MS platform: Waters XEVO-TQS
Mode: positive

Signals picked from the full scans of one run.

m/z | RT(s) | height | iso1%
235.115 | 270 | 3.1e6 | -
223.781 | 270 | 2.9e6 | -
453.068 | 270 | 2.7e6 | -
179.020 | 270 | 2.4e6 | -
148.666 | 270 | 2.2e6 | -
130.608 | 272 | 1.2e7 | -
130.736 | 272 | 1.1e7 | -
292.680 | 272 | 2.7e6 | -
147.962 | 272 | 1.7e6 | -
134.130 | 274 | 3.0e6 | -
87.636 | 274 | 2.8e6 | -
198.999 | 274 | 2.7e6 | -
327.960 | 274 | 2.4e6 | -
238.701 | 274 | 2.1e6 | -
453.260 | 274 | 2.0e6 | -
194.645 | 274 | 1.7e6 | -
223.012 | 276 | 3.8e6 | -
223.140 | 276 | 2.4e6 | -
176.907 | 276 | 2.4e6 | -
150.844 | 276 | 2.3e6 | -
121.834 | 276 | 1.8e6 | -
220.963 | 278 | 3.2e6 | -
283.395 | 278 | 2.5e6 | -
112.804 | 278 | 2.1e6 | -
165.124 | 280 | 9.7e6 | -
164.932 | 280 | 7.6e6 | -
165.252 | 280 | 5.5e6 | -
161.026 | 280 | 5.1e6 | -
161.346 | 280 | 4.5e6 | -
88.277 | 280 | 3.8e6 | -
221.219 | 280 | 3.7e6 | -
161.282 | 280 | 3.7e6 | -
220.771 | 280 | 3.7e6 | -
88.085 | 280 | 3.5e6 | -
221.283 | 280 | 3.3e6 | -
160.577 | 280 | 3.1e6 | -
222.500 | 280 | 3.0e6 | -
238.829 | 280 | 2.7e6 | -
292.936 | 280 | 2.7e6 | -
222.820 | 280 | 2.1e6 | -
